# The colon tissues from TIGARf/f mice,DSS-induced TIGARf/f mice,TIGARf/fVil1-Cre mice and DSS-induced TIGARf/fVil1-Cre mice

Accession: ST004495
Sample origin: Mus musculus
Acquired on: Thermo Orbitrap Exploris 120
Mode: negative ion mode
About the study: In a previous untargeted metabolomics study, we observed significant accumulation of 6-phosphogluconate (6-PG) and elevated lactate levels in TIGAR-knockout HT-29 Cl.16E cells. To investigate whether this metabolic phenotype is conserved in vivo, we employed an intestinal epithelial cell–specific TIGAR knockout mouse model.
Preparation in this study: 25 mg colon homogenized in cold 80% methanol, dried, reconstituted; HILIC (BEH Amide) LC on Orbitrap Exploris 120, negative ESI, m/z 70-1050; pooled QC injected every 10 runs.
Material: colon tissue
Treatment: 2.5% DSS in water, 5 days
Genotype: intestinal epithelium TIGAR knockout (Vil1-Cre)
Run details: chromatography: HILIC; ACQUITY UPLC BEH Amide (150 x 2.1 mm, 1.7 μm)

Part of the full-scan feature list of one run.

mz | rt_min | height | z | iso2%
203.0872 | 4.55 | 2.8e5 | - | -
243.0276 | 4.55 | 2.4e5 | - | -
270.7981 | 4.55 | 2.3e5 | - | -
173.8857 | 4.55 | 2.3e5 | - | -
272.9441 | 4.55 | 2.0e5 | - | -
181.0003 | 4.55 | 1.9e5 | - | -
206.9746 | 4.55 | 1.9e5 | - | -
177.9030 | 4.55 | 1.8e5 | - | -
232.9650 | 4.55 | 1.7e5 | - | -
236.9671 | 4.55 | 1.7e5 | - | -
106.9808 | 4.56 | 7.2e5 | - | -
151.0262 | 4.56 | 6.8e5 | - | -
180.8598 | 4.56 | 4.6e5 | - | -
79.9573 | 4.56 | 4.2e5 | - | -
262.7840 | 4.56 | 4.1e5 | - | -
116.9286 | 4.56 | 3.8e5 | - | -
120.0316 | 4.56 | 3.8e5 | - | -
141.9804 | 4.56 | 3.7e5 | - | -
399.0958 | 4.56 | 3.0e5 | - | -
178.8591 | 4.56 | 3.0e5 | - | -
260.7869 | 4.56 | 2.6e5 | - | -
264.7810 | 4.56 | 2.2e5 | - | -
176.8432 | 4.56 | 1.9e5 | - | -
80.9652 | 4.56 | 1.9e5 | - | -
245.9251 | 4.56 | 1.8e5 | - | -
210.8423 | 4.56 | 1.7e5 | - | -
152.8837 | 4.56 | 1.6e5 | - | -
150.8866 | 4.56 | 1.6e5 | - | -
144.8697 | 4.56 | 1.3e6 | - | -
159.9055 | 4.56 | 7.9e5 | - | -
194.9059 | 4.56 | 6.8e5 | - | -
192.9586 | 4.56 | 5.4e5 | - | -
148.8638 | 4.56 | 5.3e5 | - | -
202.8031 | 4.56 | 1.9e5 | - | -
122.9758 | 4.56 | 4.8e5 | - | -
158.8467 | 4.56 | 1.9e5 | - | -
210.9315 | 4.56 | 1.6e5 | - | -
281.0142 | 4.57 | 2.4e5 | - | -
108.9020 | 4.57 | 1.5e5 | - | -
128.8922 | 4.57 | 7.7e5 | - | -
213.0171 | 4.57 | 4.9e5 | - | -
276.9316 | 4.58 | 1.0e6 | - | -
112.9225 | 4.58 | 5.9e5 | - | -
312.9083 | 4.58 | 4.0e5 | 1 | 42
276.9779 | 4.58 | 1.8e5 | - | -
232.9246 | 4.58 | 1.7e5 | - | -
330.9189 | 4.58 | 3.2e5 | 1 | 35
275.9352 | 4.58 | 2.6e5 | - | -
199.9540 | 4.58 | 1.9e5 | - | -
277.9312 | 4.58 | 1.8e5 | 1 | -
241.0013 | 4.58 | 1.7e5 | - | -
297.0980 | 4.59 | 2.3e5 | 1 | -
180.0336 | 4.59 | 3.6e5 | - | -
258.9210 | 4.59 | 3.5e5 | - | -
197.9579 | 4.60 | 4.0e5 | 1 | -
216.9648 | 4.60 | 2.7e5 | - | -
120.0315 | 4.60 | 3.4e5 | - | -
137.9867 | 4.61 | 8.1e5 | 1 | -
116.9177 | 4.61 | 3.0e5 | - | -
99.9258 | 4.61 | 1.8e5 | - | -
135.0316 | 4.62 | 4.0e5 | - | -
128.0354 | 4.62 | 2.0e5 | - | -
136.8631 | 4.62 | 8.9e5 | - | -
129.0194 | 4.63 | 5.6e5 | - | -
191.0197 | 4.63 | 2.5e5 | - | -
143.8922 | 4.63 | 2.2e5 | - | -
130.8893 | 4.63 | 8.2e5 | 1 | 48
122.9758 | 4.63 | 3.8e5 | - | -
191.0673 | 4.63 | 2.4e5 | - | -
75.0088 | 4.63 | 2.3e5 | - | -
208.9347 | 4.63 | 2.2e5 | - | -
215.0142 | 4.63 | 1.8e5 | - | -
194.0492 | 4.64 | 1.1e6 | - | -
159.9055 | 4.64 | 8.8e5 | - | -
194.9059 | 4.64 | 6.0e5 | - | -
116.9178 | 4.64 | 4.2e5 | - | -
227.0441 | 4.64 | 3.5e5 | - | -
177.8600 | 4.64 | 3.3e5 | - | -
96.9221 | 4.64 | 3.1e5 | - | -
176.8589 | 4.64 | 2.3e5 | - | -
179.8607 | 4.64 | 1.7e5 | - | -
112.9856 | 4.64 | 1.2e6 | - | -
139.8970 | 4.64 | 1.1e6 | - | -
186.9247 | 4.64 | 8.1e5 | - | -
141.8949 | 4.64 | 6.8e5 | - | -
161.8422 | 4.64 | 6.7e5 | - | -
89.0244 | 4.64 | 6.6e5 | - | -
268.8009 | 4.64 | 5.4e5 | - | -
159.8452 | 4.64 | 5.0e5 | - | -
262.7839 | 4.64 | 4.4e5 | - | -
283.0685 | 4.64 | 4.0e5 | - | -
173.8857 | 4.64 | 3.7e5 | - | -
160.9355 | 4.64 | 3.5e5 | - | -
270.7980 | 4.64 | 3.2e5 | - | -
264.7809 | 4.64 | 3.0e5 | - | -
202.8031 | 4.64 | 2.8e5 | - | -
266.8038 | 4.64 | 2.6e5 | - | -
260.7871 | 4.64 | 2.3e5 | - | -
210.8424 | 4.64 | 2.2e5 | - | -
284.7750 | 4.64 | 1.9e5 | - | -
194.9556 | 4.64 | 1.9e5 | - | -
208.8454 | 4.64 | 1.8e5 | - | -
238.9128 | 4.64 | 1.6e5 | - | -
176.8260 | 4.64 | 1.1e6 | - | -
193.8543 | 4.64 | 8.5e5 | - | -
119.9470 | 4.64 | 6.8e5 | - | -
145.8656 | 4.64 | 4.9e5 | - | -
171.8887 | 4.64 | 4.1e5 | - | -
198.9077 | 4.64 | 3.6e5 | - | -
175.8284 | 4.64 | 2.8e5 | 1 | -
232.9649 | 4.64 | 2.8e5 | - | -
203.0872 | 4.64 | 2.5e5 | - | -
206.9746 | 4.64 | 2.3e5 | - | -
157.8628 | 4.64 | 2.0e5 | - | -
200.9047 | 4.64 | 1.5e5 | - | -
225.9266 | 4.65 | 1.4e6 | - | -
169.8342 | 4.65 | 1.3e6 | - | -
155.8657 | 4.65 | 1.1e6 | - | -
201.8020 | 4.65 | 8.6e5 | - | -
144.8664 | 4.65 | 7.8e5 | - | -
143.8685 | 4.65 | 6.8e5 | - | -
171.8311 | 4.65 | 5.4e5 | - | -
118.9926 | 4.65 | 3.9e5 | - | -
193.8155 | 4.65 | 3.3e5 | - | -
121.9441 | 4.65 | 2.2e5 | - | -
147.8610 | 4.65 | 2.1e5 | - | -
154.8688 | 4.65 | 1.7e5 | - | -
101.0608 | 4.65 | 1.6e5 | - | -
218.8765 | 4.65 | 1.3e6 | - | -
221.8425 | 4.65 | 1.1e6 | - | -
220.8730 | 4.65 | 4.1e5 | - | -
120.0316 | 4.65 | 3.5e5 | - | -
83.0251 | 4.65 | 2.2e5 | - | -
186.8641 | 4.65 | 2.0e5 | - | -
190.8592 | 4.66 | 1.2e6 | - | -
259.8161 | 4.66 | 9.1e5 | 1 | 11
146.8635 | 4.66 | 6.6e5 | - | -
247.8923 | 4.66 | 2.6e5 | - | -
258.8190 | 4.66 | 1.9e5 | - | -
495.2726 | 4.66 | 1.9e5 | - | -
256.8220 | 4.66 | 1.9e5 | - | -
253.8268 | 4.66 | 1.6e5 | - | -
261.8924 | 4.66 | 1.2e6 | - | -
144.8664 | 4.66 | 8.5e5 | - | -
263.8894 | 4.66 | 8.1e5 | 1 | 19
192.8563 | 4.66 | 7.5e5 | - | -
119.9470 | 4.66 | 6.0e5 | - | -
223.8394 | 4.66 | 1.9e5 | - | -
118.0411 | 4.66 | 1.9e5 | - | -
171.8851 | 4.67 | 4.9e5 | - | -
217.8782 | 4.67 | 3.9e5 | - | -
164.8359 | 4.67 | 1.9e5 | - | -
173.8820 | 4.67 | 1.6e5 | - | -
197.8522 | 4.67 | 1.3e6 | 1 | 57
195.8553 | 4.67 | 9.3e5 | - | -
244.8970 | 4.67 | 3.2e5 | - | -
201.8478 | 4.67 | 3.0e5 | - | -
198.9038 | 4.67 | 1.7e5 | - | -
130.9922 | 4.68 | 1.7e5 | - | -
396.2176 | 4.70 | 2.1e5 | - | -
119.0170 | 4.70 | 1.9e5 | - | -
116.9286 | 4.70 | 2.9e5 | - | -
116.9725 | 4.71 | 2.3e5 | - | -
245.0125 | 4.72 | 2.0e5 | - | -
522.2837 | 4.72 | 2.7e5 | 1 | -
86.0247 | 4.72 | 2.0e5 | - | -
243.1602 | 4.72 | 1.6e5 | - | -
152.0023 | 4.73 | 6.2e5 | 1 | -
112.9856 | 4.73 | 1.4e6 | - | -
213.0172 | 4.73 | 4.7e5 | 1 | 36
116.9725 | 4.73 | 2.6e5 | - | -
374.9917 | 4.73 | 2.2e5 | - | -
144.0667 | 4.73 | 2.2e5 | - | -
189.0670 | 4.73 | 1.1e6 | 1 | 20
409.3108 | 4.73 | 1.0e6 | 1 | 4
87.0088 | 4.73 | 7.1e5 | 1 | -
129.0194 | 4.73 | 4.8e5 | 1 | -
222.1347 | 4.73 | 4.5e5 | 1 | -
188.0829 | 4.73 | 4.4e5 | 1 | -
227.0441 | 4.73 | 2.7e5 | - | -
177.0405 | 4.73 | 2.5e5 | - | -
211.9292 | 4.73 | 2.5e5 | - | -
191.0197 | 4.73 | 2.4e5 | - | -
99.0088 | 4.73 | 2.0e5 | - | -
117.0192 | 4.73 | 2.0e5 | - | -
98.0248 | 4.73 | 1.6e5 | - | -
160.0074 | 4.74 | 1.0e6 | - | -
244.9850 | 4.74 | 6.5e5 | 1 | 5
299.0061 | 4.74 | 5.8e5 | - | -
70.0298 | 4.74 | 3.6e5 | - | -
219.9776 | 4.74 | 2.8e5 | - | -
87.0088 | 4.75 | 4.5e5 | - | -
112.9225 | 4.77 | 6.2e5 | - | -
116.9286 | 4.77 | 3.2e5 | - | -
153.8686 | 4.77 | 3.0e5 | - | -
162.8390 | 4.77 | 2.8e5 | - | -
155.8657 | 4.77 | 2.0e5 | - | -
243.8993 | 4.77 | 1.8e5 | - | -
197.8079 | 4.77 | 1.6e5 | - | -
169.8341 | 4.78 | 4.5e5 | - | -
136.8917 | 4.78 | 2.6e5 | - | -
192.8563 | 4.78 | 1.9e5 | - | -
160.8420 | 4.78 | 2.7e5 | - | -
134.8947 | 4.79 | 7.2e5 | - | -
165.8374 | 4.79 | 4.5e5 | - | -
167.8372 | 4.79 | 3.3e5 | - | -
190.8592 | 4.79 | 2.5e5 | - | -
197.8522 | 4.79 | 1.0e6 | 1 | -
119.9470 | 4.79 | 4.8e5 | - | -
144.8664 | 4.80 | 1.8e5 | - | -
195.8552 | 4.80 | 7.8e5 | - | -
176.8260 | 4.80 | 7.1e5 | - | -
163.8403 | 4.80 | 4.6e5 | - | -
120.0316 | 4.81 | 3.2e5 | - | -
175.8284 | 4.81 | 1.6e5 | - | -
132.8679 | 4.82 | 6.0e5 | - | -
199.8499 | 4.82 | 5.5e5 | 1 | 43
123.9021 | 4.82 | 1.8e5 | - | -
89.0244 | 4.83 | 5.2e5 | - | -
85.0043 | 4.85 | 1.3e6 | - | -
112.9856 | 4.86 | 8.6e5 | - | -
89.0244 | 4.86 | 4.6e5 | 1 | -
116.9286 | 4.86 | 3.3e5 | - | -
269.0546 | 4.86 | 1.7e5 | - | -
233.0779 | 4.86 | 1.6e5 | - | -
119.9470 | 4.87 | 5.4e5 | - | -
296.0736 | 4.87 | 1.6e5 | - | -
85.0043 | 4.88 | 1.3e6 | - | -
112.9225 | 4.88 | 4.1e5 | - | -
118.9926 | 4.88 | 2.2e5 | - | -
116.9286 | 4.90 | 3.3e5 | - | -
112.9856 | 4.91 | 9.2e5 | - | -
87.0087 | 4.91 | 3.3e5 | - | -
120.0316 | 4.92 | 3.6e5 | - | -
151.0612 | 4.92 | 1.6e5 | - | -
119.9470 | 4.92 | 4.4e5 | - | -
87.0451 | 4.92 | 2.0e5 | - | -
112.9856 | 4.93 | 1.0e6 | - | -
89.0244 | 4.93 | 4.8e5 | - | -
112.9225 | 4.93 | 3.5e5 | - | -
189.0669 | 4.93 | 4.2e5 | 1 | -
305.0231 | 4.94 | 2.3e5 | - | -
143.9915 | 4.94 | 2.7e5 | - | -
242.0783 | 4.96 | 1.2e6 | 1 | -
116.9286 | 4.96 | 3.6e5 | - | -
109.0408 | 4.96 | 1.9e5 | - | -
158.9391 | 4.96 | 5.2e5 | - | -
188.0829 | 4.96 | 2.5e5 | - | -
223.0200 | 4.96 | 2.3e5 | - | -
381.0086 | 4.97 | 2.5e5 | - | -
174.9925 | 4.99 | 2.6e5 | - | -
229.0693 | 4.99 | 1.3e6 | 1 | -
188.0173 | 4.99 | 7.3e5 | 1 | -
261.0293 | 4.99 | 5.8e5 | 1 | -
215.0733 | 4.99 | 3.5e5 | - | -
160.9987 | 4.99 | 2.3e5 | - | -
343.0317 | 4.99 | 2.0e5 | 1 | -
185.9626 | 4.99 | 1.8e5 | - | -
116.9286 | 5.00 | 3.2e5 | - | -
243.0622 | 5.02 | 5.1e5 | 1 | -
215.0537 | 5.02 | 1.8e5 | - | -
171.9470 | 5.02 | 1.1e6 | - | -
71.0138 | 5.03 | 6.4e5 | - | -
359.0266 | 5.03 | 2.2e5 | - | -
148.9801 | 5.04 | 1.8e5 | - | -
419.0478 | 5.04 | 1.9e5 | - | -
115.0207 | 5.05 | 1.1e6 | - | -
71.0139 | 5.05 | 9.5e5 | - | -
307.0347 | 5.05 | 8.5e5 | 1 | -
217.0118 | 5.05 | 8.4e5 | 1 | -
313.0517 | 5.05 | 5.0e5 | - | -
389.0374 | 5.05 | 4.0e5 | - | -
114.0244 | 5.05 | 2.5e5 | - | -
155.0463 | 5.05 | 1.8e5 | - | -
425.0649 | 5.05 | 1.7e5 | - | -
291.0572 | 5.05 | 1.7e5 | - | -
277.0242 | 5.05 | 1.3e6 | 1 | -
87.0088 | 5.05 | 1.2e6 | - | -
203.0871 | 5.05 | 5.7e5 | - | -
146.9831 | 5.06 | 4.2e5 | - | -
395.0543 | 5.06 | 2.0e5 | - | -
205.9631 | 5.06 | 1.7e5 | - | -
261.0466 | 5.06 | 2.0e5 | - | -
244.9681 | 5.07 | 3.3e5 | - | -
204.9653 | 5.07 | 1.7e5 | - | -
450.1418 | 5.07 | 1.6e5 | - | -
173.9626 | 5.07 | 1.2e6 | - | -
73.0295 | 5.07 | 8.8e5 | - | -
171.0150 | 5.07 | 2.9e5 | - | -
201.0575 | 5.08 | 7.7e5 | - | -
99.9258 | 5.08 | 2.8e5 | - | -
199.9783 | 5.08 | 2.4e5 | - | -
360.1103 | 5.08 | 2.1e5 | - | -
241.9736 | 5.08 | 1.9e5 | - | -
200.0613 | 5.08 | 1.7e5 | - | -
225.9575 | 5.08 | 1.7e5 | - | -
155.9520 | 5.08 | 2.6e5 | - | -
215.0537 | 5.08 | 2.0e5 | - | -
344.0168 | 5.08 | 1.7e5 | - | -
257.9836 | 5.08 | 2.3e5 | - | -
329.0164 | 5.08 | 2.2e5 | - | -
152.0718 | 5.10 | 4.1e5 | - | -
348.1041 | 5.10 | 3.9e5 | - | -
380.1193 | 5.10 | 2.2e5 | - | -
342.0188 | 5.10 | 1.9e5 | - | -
142.9987 | 5.10 | 1.7e5 | - | -
184.0615 | 5.10 | 7.8e5 | 1 | -
110.0611 | 5.10 | 5.0e5 | - | -
124.0404 | 5.10 | 4.5e5 | - | -
101.0244 | 5.10 | 2.6e5 | - | -
140.0718 | 5.10 | 2.0e5 | - | -
164.0717 | 5.11 | 1.3e6 | 1 | -
312.1301 | 5.11 | 5.4e5 | 1 | -
147.0452 | 5.11 | 2.3e5 | - | -
169.8777 | 5.11 | 2.2e5 | - | -
426.0824 | 5.11 | 2.0e5 | - | -
222.0983 | 5.11 | 1.2e6 | 1 | -
258.0750 | 5.11 | 6.4e5 | 1 | 33
119.0350 | 5.11 | 4.7e5 | - | -
285.0941 | 5.11 | 2.7e5 | - | -
246.0747 | 5.11 | 1.7e5 | - | -
347.1091 | 5.12 | 2.1e5 | - | -
321.1303 | 5.12 | 2.6e5 | - | -
210.0383 | 5.12 | 2.4e5 | - | -
83.0250 | 5.13 | 2.6e5 | - | -
180.0277 | 5.13 | 3.5e5 | - | -
215.0664 | 5.13 | 1.6e5 | - | -
254.0340 | 5.14 | 6.6e5 | 1 | -
183.0023 | 5.14 | 5.0e5 | - | -
257.0435 | 5.14 | 1.7e5 | - | -
221.0667 | 5.14 | 5.3e5 | 1 | -
125.0245 | 5.14 | 2.4e5 | - | -
374.9917 | 5.14 | 1.9e5 | - | -
381.0085 | 5.15 | 2.4e5 | - | -
212.0904 | 5.18 | 4.8e5 | - | -
83.0251 | 5.18 | 2.4e5 | - | -
288.0767 | 5.18 | 1.5e5 | - | -
119.0170 | 5.19 | 2.7e5 | - | -
87.0088 | 5.20 | 4.4e5 | - | -
357.0610 | 5.21 | 5.6e5 | 1 | -
305.0231 | 5.21 | 3.1e5 | - | -
254.0340 | 5.21 | 3.3e5 | - | -
116.9725 | 5.21 | 2.5e5 | - | -
112.9225 | 5.24 | 2.2e5 | - | -
127.0013 | 5.24 | 1.8e5 | - | -
189.0405 | 5.25 | 1.2e6 | 1 | -
120.0316 | 5.25 | 3.4e5 | - | -
129.0194 | 5.25 | 3.3e5 | - | -
162.9399 | 5.25 | 2.5e5 | - | -
75.0088 | 5.25 | 2.1e5 | - | -
167.8776 | 5.26 | 2.6e5 | - | -
170.8333 | 5.27 | 2.7e5 | - | -
116.9725 | 5.27 | 2.4e5 | - | -
193.0717 | 5.27 | 2.2e5 | - | -
112.9856 | 5.28 | 1.3e6 | - | -
111.0200 | 5.28 | 3.8e5 | - | -
83.0251 | 5.28 | 2.9e5 | - | -
282.0844 | 5.28 | 5.7e5 | 1 | -
158.9391 | 5.28 | 5.4e5 | - | -
88.0404 | 5.28 | 3.9e5 | - | -
120.0316 | 5.28 | 3.4e5 | - | -
256.0593 | 5.29 | 2.2e5 | 1 | 35
155.0099 | 5.29 | 2.0e5 | - | -
130.0510 | 5.30 | 1.1e6 | 1 | -
111.0200 | 5.30 | 6.4e5 | 1 | -
88.0404 | 5.30 | 5.5e5 | - | -
215.0279 | 5.30 | 2.0e5 | - | -
117.0193 | 5.30 | 4.9e5 | - | -
213.0172 | 5.30 | 3.0e5 | - | -
119.0170 | 5.31 | 5.3e5 | 1 | -
267.0725 | 5.31 | 3.1e5 | 1 | -
129.0194 | 5.31 | 3.1e5 | - | -
310.1144 | 5.31 | 2.1e5 | - | -
409.3108 | 5.31 | 1.4e6 | 1 | 5
177.0405 | 5.31 | 4.8e5 | 1 | 5
174.0020 | 5.31 | 4.6e5 | - | -
75.0088 | 5.31 | 4.3e5 | - | -
99.0088 | 5.31 | 3.9e5 | - | -
159.0299 | 5.31 | 2.7e5 | - | -
219.9775 | 5.31 | 1.8e5 | - | -
196.9943 | 5.31 | 1.6e5 | - | -
147.0299 | 5.31 | 1.6e5 | - | -
218.0064 | 5.32 | 6.0e5 | - | -
287.9942 | 5.32 | 5.2e5 | 1 | -
215.0650 | 5.32 | 2.9e5 | - | -
221.0307 | 5.32 | 1.8e5 | - | -
212.0904 | 5.33 | 3.0e5 | 1 | -
169.0619 | 5.33 | 2.2e5 | - | -
220.9959 | 5.33 | 2.1e5 | - | -
203.0231 | 5.33 | 1.8e5 | - | -
174.9925 | 5.34 | 2.5e5 | - | -
112.9856 | 5.34 | 1.2e6 | - | -
201.0255 | 5.34 | 1.2e6 | - | -
240.9696 | 5.34 | 2.8e5 | - | -
98.0248 | 5.35 | 7.6e5 | - | -
299.0062 | 5.35 | 6.9e5 | - | -
116.0353 | 5.35 | 3.1e5 | - | -
242.9665 | 5.35 | 1.7e5 | - | -
112.9225 | 5.35 | 2.4e5 | - | -
258.0750 | 5.36 | 3.4e5 | 1 | 36
